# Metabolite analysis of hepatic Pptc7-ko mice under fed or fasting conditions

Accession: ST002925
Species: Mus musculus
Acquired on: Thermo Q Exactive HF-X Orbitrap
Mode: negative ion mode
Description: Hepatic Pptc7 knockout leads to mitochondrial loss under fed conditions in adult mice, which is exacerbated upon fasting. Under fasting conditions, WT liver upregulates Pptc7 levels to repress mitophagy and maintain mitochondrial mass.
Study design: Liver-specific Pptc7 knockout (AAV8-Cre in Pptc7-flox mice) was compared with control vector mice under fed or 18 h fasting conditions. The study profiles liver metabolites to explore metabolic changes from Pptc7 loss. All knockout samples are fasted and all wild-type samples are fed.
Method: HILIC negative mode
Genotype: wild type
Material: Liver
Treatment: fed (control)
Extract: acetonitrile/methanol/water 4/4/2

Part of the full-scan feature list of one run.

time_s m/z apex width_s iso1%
618 272.8830 2.2e6 24 -
618 217.9794 1.3e6 5 -
618 135.9700 1.0e6 31 -
618 239.9614 9.2e5 5 -
618 306.0763 7.1e5 7 -
618 325.0774 6.6e5 6 15
618 273.8830 5.4e5 12 -
618 209.9336 4.9e5 24 -
619 245.1140 2.8e6 5 10
619 686.0997 1.2e6 4 27
619 265.0828 1.1e6 4 12
619 173.0923 1.0e6 5 10
619 99.0441 6.2e5 5 -
619 347.0746 5.4e5 5 -
619 350.8602 5.2e5 10 -
619 224.0230 3.9e6 4 7
619 376.1359 3.0e6 5 18
619 159.0290 1.2e6 5 -
619 331.5550 9.4e5 3 26
619 127.0503 5.5e5 5 -
620 136.0064 3.6e6 5 -
620 74.0237 2.3e6 4 -
620 267.0720 1.7e6 5 -
620 200.0533 1.1e6 4 -
620 417.5711 2.5e6 4 30
620 292.0161 1.1e6 6 11
620 168.9626 5.1e5 5 -
621 280.0283 9.4e5 14 -
622 154.8756 6.2e5 6 -
623 102.0550 1.7e6 5 -
623 262.0054 2.8e6 5 -
623 133.0132 1.2e6 16 -
623 246.0292 1.0e6 5 -
623 89.0363 1.0e6 5 -
623 199.0694 8.8e5 4 -
623 331.0203 6.6e5 3 -
623 148.9693 5.7e5 9 -
624 236.9527 1.9e6 25 20
624 167.9309 1.2e6 20 -
624 288.1087 1.0e6 5 14
624 469.8852 9.4e5 20 -
624 295.9200 9.0e5 21 -
624 373.8973 8.6e5 20 -
624 351.0565 7.0e5 4 -
624 346.1253 5.9e5 4 -
624 413.0804 6.7e5 5 -
624 159.0654 6.5e5 6 -
626 391.9081 4.3e6 21 20
626 426.0124 1.1e6 4 12
626 579.0632 5.8e5 4 -
626 116.0243 1.3e6 2 -
627 116.0343 6.7e5 6 -
627 410.5633 5.9e5 3 29
627 347.1028 2.3e6 5 12
627 342.0738 5.4e5 5 14
627 251.0153 5.3e5 20 -
628 237.9499 1.5e6 25 -
628 96.9590 1.4e6 5 -
628 130.9563 5.0e5 30 -
628 405.1078 4.9e5 9 19
628 212.0647 1.2e6 4 8
629 112.0506 1.2e6 10 -
629 304.0272 9.4e5 4 -
629 283.1134 6.2e5 3 -
630 404.1043 3.3e6 9 -
630 202.0714 3.2e6 4 8
630 174.9537 2.7e6 25 -
630 314.9301 2.2e6 22 -
630 336.8984 1.7e6 29 26
630 315.9268 1.4e6 22 12
630 114.0550 1.3e6 36 -
630 152.9854 1.1e6 4 -
630 307.1143 6.6e5 4 -
630 246.0979 5.6e5 4 -
630 363.0979 5.3e5 4 15
630 310.9019 4.6e6 10 -
630 292.8913 3.9e6 11 -
630 79.9562 2.9e6 2 -
630 370.8684 2.8e6 10 25
630 292.9457 1.9e6 11 -
630 210.9310 1.9e6 24 -
630 286.9117 1.8e6 21 -
630 96.9751 1.5e6 21 -
630 234.9211 1.4e6 11 -
630 165.0185 1.1e6 4 -
630 207.0140 1.0e6 6 -
630 311.9014 9.1e5 10 -
630 288.9087 8.6e5 21 -
630 430.8351 8.3e5 10 33
630 293.8908 7.1e5 10 -
630 245.0775 6.1e5 4 -
630 312.8984 5.8e5 11 -
630 294.8879 5.4e5 10 -
630 254.9607 5.2e5 9 -
631 233.9238 1.9e6 11 -
632 216.9440 9.4e5 4 -
632 117.1017 9.4e5 7 -
633 199.0217 1.0e6 6 -
633 201.9962 1.0e6 6 -
633 290.9843 5.2e5 5 -
